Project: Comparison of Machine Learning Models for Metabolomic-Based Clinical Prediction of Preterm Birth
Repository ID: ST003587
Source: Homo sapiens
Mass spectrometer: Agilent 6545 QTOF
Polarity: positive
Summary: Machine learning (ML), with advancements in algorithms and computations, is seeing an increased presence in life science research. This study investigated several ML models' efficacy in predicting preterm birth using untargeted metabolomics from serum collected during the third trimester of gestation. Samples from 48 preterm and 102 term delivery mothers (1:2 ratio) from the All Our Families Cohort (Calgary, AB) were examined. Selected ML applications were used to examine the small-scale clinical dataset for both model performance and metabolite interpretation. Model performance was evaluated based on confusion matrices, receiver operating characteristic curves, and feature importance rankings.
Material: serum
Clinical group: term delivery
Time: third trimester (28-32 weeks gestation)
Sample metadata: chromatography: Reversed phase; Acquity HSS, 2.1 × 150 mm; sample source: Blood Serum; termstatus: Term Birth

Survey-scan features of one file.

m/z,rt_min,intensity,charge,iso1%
107.085,6.53,5.7e2,-,-
219.174,6.53,7.4e2,-,-
244.264,6.53,7.1e2,-,-
477.302,6.54,1.7e3,1,25
251.162,6.54,7.0e2,-,-
157.122,6.55,7.1e2,-,-
287.182,6.55,6.2e2,-,-
139.112,6.55,5.0e2,-,-
314.232,6.55,4.2e2,-,-
219.097,6.56,7.8e2,-,-
291.120,6.56,5.3e2,-,-
522.331,6.56,4.9e2,-,-
463.268,6.57,4.7e2,-,-
178.099,6.57,8.7e2,-,-
235.094,6.57,8.0e2,-,-
149.115,6.57,4.8e2,-,-
205.122,6.57,4.6e2,-,-
521.328,6.58,2.3e3,-,-
121.088,6.58,1.6e3,-,-
263.125,6.58,1.2e3,-,-
253.141,6.59,1.2e3,-,-
277.177,6.59,4.4e2,-,-
236.162,6.61,4.3e2,-,-
243.158,6.61,4.6e2,-,-
171.138,6.62,5.8e2,-,-
261.169,6.62,3.9e2,-,-
285.166,6.63,5.5e2,-,-
565.354,6.63,2.4e3,1,28
214.143,6.63,1.2e3,-,-
331.208,6.63,8.7e2,-,-
305.135,6.63,8.4e2,-,-
352.173,6.64,1.0e3,-,-
225.110,6.65,3.9e2,-,-
609.381,6.65,2.3e3,1,28
195.099,6.67,4.1e2,-,-
367.135,6.68,4.7e2,-,-
227.126,6.68,4.2e2,-,-
311.145,6.68,8.6e2,-,-
241.177,6.68,8.2e2,-,-
231.099,6.68,5.0e2,-,-
134.118,6.68,3.9e2,-,-
123.081,6.69,6.1e2,-,-
331.150,6.69,5.5e2,-,-
247.130,6.69,6.0e2,-,-
313.161,6.70,1.7e3,-,-
653.407,6.70,1.9e3,1,30
192.136,6.70,4.7e2,-,-
248.128,6.70,4.5e2,-,-
119.086,6.71,2.5e3,-,-
375.234,6.72,1.1e3,-,-
360.211,6.72,1.0e3,-,-
271.115,6.73,8.7e2,-,-
61.508,6.73,4.6e2,-,-
295.151,6.74,1.7e3,-,-
111.080,6.74,5.3e2,-,-
238.143,6.74,5.7e2,-,-
229.081,6.74,4.4e2,-,-
301.161,6.74,4.0e2,-,-
362.193,6.75,4.4e2,-,-
406.219,6.76,1.1e3,-,-
148.562,6.76,5.0e2,-,-
697.432,6.77,1.2e3,-,-
208.133,6.77,7.6e2,-,-
360.713,6.77,4.8e2,-,-
237.146,6.78,1.9e3,-,-
382.224,6.78,1.3e3,2,38
261.109,6.78,8.1e2,-,-
158.154,6.78,6.9e2,-,-
741.459,6.78,5.8e2,-,-
257.137,6.78,4.1e2,-,-
419.260,6.78,6.8e2,-,-
242.247,6.78,5.1e2,-,-
623.360,6.79,4.2e2,-,-
257.171,6.79,3.9e2,-,-
237.109,6.79,2.0e3,-,-
334.237,6.79,6.0e2,-,-
142.122,6.79,5.5e2,-,-
423.198,6.79,4.4e2,-,-
404.237,6.80,1.4e3,-,-
183.101,6.80,9.1e2,-,-
248.126,6.80,4.2e2,-,-
249.146,6.81,1.7e3,-,-
267.120,6.81,9.8e2,-,-
178.122,6.81,6.2e2,-,-
241.105,6.81,4.9e2,-,-
200.104,6.81,4.4e2,-,-
112.059,6.81,4.2e2,-,-
404.739,6.81,5.4e2,-,-
244.263,6.81,4.2e2,-,-
323.182,6.81,3.9e2,-,-
277.104,6.82,2.3e3,-,-
126.549,6.82,8.2e2,-,-
426.751,6.82,6.1e2,-,-
339.177,6.82,4.9e2,-,-
225.110,6.82,4.1e2,-,-
210.146,6.83,7.3e2,-,-
345.188,6.83,4.9e2,-,-
448.765,6.83,4.4e2,-,-
217.081,6.83,8.1e2,-,-
231.098,6.83,5.7e2,-,-
177.089,6.84,6.7e2,-,-
426.250,6.84,1.3e3,-,-
269.135,6.84,9.5e2,-,-
448.263,6.84,9.5e2,-,-
211.596,6.84,6.4e2,-,-
463.286,6.84,4.4e2,-,-
292.190,6.85,9.0e2,-,-
155.107,6.85,6.7e2,-,-
407.203,6.85,5.7e2,-,-
219.174,6.86,6.4e2,-,-
277.141,6.86,1.3e3,-,-
470.277,6.86,8.6e2,-,-
205.119,6.86,8.5e2,-,-
269.172,6.88,5.7e2,-,-
315.177,6.88,4.8e2,-,-
264.158,6.88,5.6e2,-,-
389.213,6.89,6.9e2,-,-
263.161,6.90,1.2e3,-,-
337.125,6.90,6.4e2,-,-
295.070,6.90,5.1e2,-,-
492.290,6.91,6.7e2,-,-
238.145,6.91,1.2e3,-,-
180.138,6.91,4.7e2,-,-
195.138,6.92,1.7e3,-,-
301.198,6.92,1.1e3,-,-
203.128,6.92,1.0e3,-,-
271.151,6.92,8.9e2,-,-
411.228,6.92,4.5e2,-,-
132.549,6.92,4.4e2,-,-
185.117,6.93,1.5e3,-,-
241.075,6.93,1.2e3,-,-
230.175,6.93,9.1e2,-,-
449.211,6.93,4.1e2,-,-
142.056,6.93,4.1e2,-,-
259.086,6.93,4.0e2,-,-
212.019,6.93,6.5e2,-,-
125.095,6.93,4.7e2,-,-
202.120,6.93,4.5e2,-,-
205.083,6.93,4.4e2,-,-
209.117,6.94,2.3e3,1,13
135.080,6.94,1.1e3,-,-
198.185,6.94,1.0e3,-,-
514.303,6.94,5.1e2,-,-
288.154,6.94,5.0e2,-,-
282.138,6.94,4.1e2,-,-
241.119,6.94,1.3e3,-,-
162.086,6.94,5.8e2,-,-
339.140,6.94,5.4e2,-,-
144.549,6.94,3.9e2,-,-
327.177,6.95,8.0e2,-,-
107.086,6.95,4.5e2,-,-
293.099,6.95,5.0e2,-,-
137.523,6.96,4.6e2,-,-
163.039,6.96,1.4e3,-,-
217.047,6.96,1.1e3,-,-
158.154,6.96,8.1e2,-,-
283.114,6.96,5.3e2,-,-
423.198,6.96,4.8e2,-,-
123.080,6.96,4.4e2,-,-
433.240,6.96,4.3e2,-,-
291.120,6.96,4.1e2,-,-
279.039,6.97,1.1e3,-,-
279.120,6.98,4.0e2,-,-
193.120,6.98,2.5e3,-,-
287.085,6.99,4.8e2,-,-
161.552,7.00,5.0e2,-,-
367.135,7.00,4.9e2,-,-
337.161,7.00,1.2e3,-,-
130.966,7.01,1.3e3,-,-
135.945,7.01,5.4e2,-,-
295.115,7.02,1.6e3,-,-
209.152,7.02,5.9e2,-,-
119.960,7.02,5.3e2,-,-
97.008,7.02,4.2e2,-,-
186.149,7.03,8.7e2,-,-
169.086,7.03,5.7e2,-,-
309.130,7.03,5.3e2,-,-
173.165,7.04,7.6e2,-,-
337.197,7.05,4.5e2,-,-
233.114,7.06,1.6e3,-,-
119.086,7.06,5.2e2,-,-
292.151,7.07,1.4e3,-,-
251.162,7.07,6.7e2,-,-
133.064,7.07,6.3e2,-,-
421.182,7.07,6.0e2,-,-
447.292,7.07,4.1e2,-,-
353.193,7.07,4.0e2,-,-
221.115,7.07,1.2e3,-,-
223.130,7.07,8.5e2,-,-
535.344,7.07,8.4e2,-,-
246.021,7.07,4.0e2,-,-
236.162,7.08,2.2e3,1,14
207.033,7.08,7.6e2,-,-
381.187,7.08,6.2e2,-,-
151.075,7.08,3.9e2,-,-
331.151,7.09,2.5e3,1,16
291.120,7.09,7.4e2,-,-
235.027,7.09,5.4e2,-,-
263.024,7.09,4.8e2,-,-
253.104,7.09,1.5e3,-,-
491.318,7.09,5.0e2,-,-
623.396,7.10,1.4e3,1,29
579.370,7.10,1.3e3,-,-
211.093,7.11,5.1e2,-,-
274.237,7.11,5.1e2,-,-
711.448,7.11,1.2e3,-,-
407.202,7.11,7.3e2,-,-
307.151,7.11,4.2e2,-,-
325.161,7.11,3.9e2,-,-
265.141,7.12,8.9e2,-,-
667.422,7.13,1.4e3,-,-
327.177,7.13,5.7e2,-,-
712.451,7.13,4.0e2,-,-
389.232,7.14,1.5e3,-,-
367.218,7.14,1.0e3,2,49
279.120,7.14,5.4e2,-,-
111.080,7.14,3.9e2,-,-
142.041,7.15,6.8e2,-,-
145.065,7.15,6.8e2,-,-
292.188,7.15,6.5e2,-,-
755.474,7.15,5.8e2,-,-
91.007,7.15,5.1e2,-,-
117.069,7.15,5.0e2,-,-
668.425,7.15,4.2e2,-,-
241.142,7.15,3.9e2,-,-
101.949,7.16,5.5e2,-,-
270.206,7.16,4.8e2,-,-
799.500,7.16,4.0e2,-,-
163.075,7.16,2.2e3,1,11
205.119,7.16,1.5e3,-,-
209.115,7.17,2.3e3,-,-
411.245,7.17,1.6e3,2,40
286.958,7.17,1.4e3,-,-
284.961,7.17,1.4e3,-,-
306.942,7.17,6.5e2,-,-
389.734,7.17,5.6e2,-,-
123.080,7.17,4.4e2,-,-
288.955,7.17,4.1e2,-,-
452.793,7.17,3.9e2,-,-
295.070,7.17,8.7e2,-,-
308.940,7.17,7.3e2,-,-
433.760,7.17,6.8e2,-,-
328.097,7.17,4.8e2,-,-
359.137,7.18,6.6e2,-,-
239.164,7.18,5.0e2,-,-
313.133,7.18,1.4e3,-,-
157.069,7.18,1.0e3,-,-
593.327,7.18,6.2e2,-,-
329.103,7.18,5.2e2,-,-
171.101,7.18,4.9e2,-,-
227.059,7.18,4.5e2,-,-
433.259,7.19,1.6e3,-,-
320.183,7.19,1.6e3,-,-
571.344,7.19,7.1e2,-,-
430.780,7.19,4.7e2,-,-
294.157,7.19,4.0e2,-,-
382.144,7.19,3.9e2,-,-
158.154,7.20,1.2e3,-,-
301.198,7.20,1.4e3,-,-
254.247,7.20,3.9e2,-,-
455.271,7.21,1.4e3,2,48
477.285,7.21,1.2e3,-,-
499.298,7.21,1.0e3,-,-
626.351,7.21,6.0e2,-,-
252.635,7.22,6.5e2,-,-
390.226,7.22,4.0e2,-,-
181.086,7.22,1.3e3,-,-
223.096,7.22,1.0e3,-,-
373.218,7.22,7.8e2,-,-
466.315,7.23,1.5e3,1,23
488.298,7.23,1.4e3,1,30
353.193,7.23,4.6e2,-,-
277.104,7.23,4.6e2,-,-
217.120,7.23,8.1e2,-,-
543.323,7.23,5.8e2,-,-
499.800,7.23,5.6e2,-,-
565.337,7.23,4.2e2,-,-
391.208,7.24,7.6e2,-,-
266.145,7.24,7.2e2,-,-
285.166,7.24,5.0e2,-,-
313.161,7.24,4.6e2,-,-
195.138,7.24,4.5e2,-,-
309.166,7.25,1.5e3,-,-
150.072,7.25,1.2e3,-,-
246.119,7.25,8.1e2,-,-
339.177,7.25,6.3e2,-,-
149.012,7.25,5.0e2,-,-
371.097,7.25,5.0e2,-,-
477.786,7.25,4.8e2,-,-
319.082,7.25,4.7e2,-,-
270.168,7.25,3.9e2,-,-
188.000,7.26,2.0e3,-,-
145.122,7.26,9.7e2,-,-
521.262,7.26,9.6e2,-,-
490.220,7.26,7.7e2,-,-
109.101,7.26,7.3e2,-,-
521.311,7.26,7.0e2,-,-
330.263,7.26,6.4e2,-,-
321.166,7.26,5.6e2,-,-
175.080,7.26,5.0e2,-,-
240.130,7.26,4.0e2,-,-
127.112,7.26,1.7e3,-,-
320.100,7.26,1.6e3,-,-
327.140,7.26,1.2e3,-,-
172.028,7.26,9.0e2,-,-
57.069,7.26,6.4e2,-,-
230.144,7.26,5.8e2,-,-
86.517,7.26,4.9e2,-,-
167.143,7.26,4.2e2,-,-
170.083,7.27,1.8e3,-,-
345.223,7.27,1.1e3,-,-
291.156,7.27,5.7e2,-,-
318.076,7.27,4.8e2,-,-
255.116,7.27,9.1e2,-,-
313.096,7.27,7.9e2,-,-
249.109,7.28,1.7e3,1,16
191.105,7.28,5.0e2,-,-
265.177,7.28,1.7e3,-,-
208.170,7.28,9.2e2,-,-
462.261,7.28,4.1e2,-,-
499.250,7.30,9.1e2,-,-
267.156,7.30,5.0e2,-,-
418.235,7.30,4.7e2,-,-
219.174,7.30,7.0e2,-,-
295.070,7.31,8.4e2,-,-
325.162,7.31,4.5e2,-,-
219.099,7.31,6.9e2,-,-
134.118,7.31,4.3e2,-,-
389.250,7.32,1.9e3,-,-
247.130,7.32,1.4e3,-,-
433.275,7.32,1.3e3,-,-
125.986,7.33,8.1e2,-,-
329.194,7.34,6.4e2,-,-
440.248,7.34,3.9e2,-,-
477.301,7.35,8.7e2,-,-
193.120,7.35,1.0e3,-,-
167.143,7.35,5.2e2,-,-
61.509,7.35,3.9e2,-,-
239.127,7.36,2.3e3,-,-
159.554,7.36,9.5e2,-,-
89.008,7.36,6.5e2,-,-
163.075,7.36,2.4e3,-,-
105.033,7.36,5.7e2,-,-
100.112,7.36,3.9e2,-,-
390.249,7.37,1.7e3,1,20
91.504,7.37,1.1e3,-,-
337.198,7.37,4.9e2,-,-
323.079,7.37,4.0e2,-,-
311.182,7.37,1.5e3,1,22
391.208,7.37,1.3e3,1,24
355.210,7.37,1.2e3,-,-
187.064,7.37,6.8e2,-,-
226.052,7.37,6.7e2,-,-
206.088,7.37,6.2e2,-,-
243.055,7.38,1.3e3,-,-
199.180,7.38,8.6e2,-,-
221.162,7.38,6.0e2,-,-
565.352,7.38,4.3e2,-,-
215.059,7.38,3.9e2,-,-
337.161,7.38,1.3e3,-,-
158.154,7.38,8.3e2,-,-
87.044,7.39,4.1e2,-,-
205.143,7.39,6.4e2,-,-
233.113,7.40,7.6e2,-,-
332.182,7.41,2.4e3,1,20
150.572,7.41,4.6e2,-,-
402.168,7.41,4.5e2,-,-
563.245,7.41,1.1e3,1,30
342.262,7.41,4.6e2,-,-
299.146,7.41,4.5e2,-,-
309.128,7.42,2.5e3,1,13
263.123,7.42,1.6e3,-,-
296.255,7.42,8.9e2,-,-
315.165,7.42,5.3e2,-,-
399.186,7.42,5.2e2,-,-
318.166,7.42,5.0e2,-,-
325.093,7.42,1.3e3,-,-
107.966,7.42,1.3e3,-,-
475.256,7.42,1.2e3,-,-
367.172,7.42,1.2e3,1,27
388.088,7.42,1.1e3,-,-
257.106,7.42,1.1e3,-,-
357.192,7.42,5.6e2,-,-
488.225,7.42,5.5e2,-,-
361.069,7.42,5.3e2,-,-
171.138,7.42,5.1e2,-,-
378.059,7.42,4.8e2,-,-
287.132,7.42,4.8e2,-,-
377.192,7.42,4.7e2,-,-
365.156,7.42,4.6e2,-,-
525.255,7.42,4.5e2,-,-
453.207,7.42,4.4e2,-,-
293.082,7.42,4.2e2,-,-
371.098,7.43,2.2e3,1,17
230.144,7.43,2.2e3,2,34
248.117,7.43,1.2e3,2,38
349.706,7.43,1.0e3,-,-
512.203,7.43,9.5e2,-,-
369.188,7.43,8.3e2,-,-
482.739,7.43,6.6e2,2,92
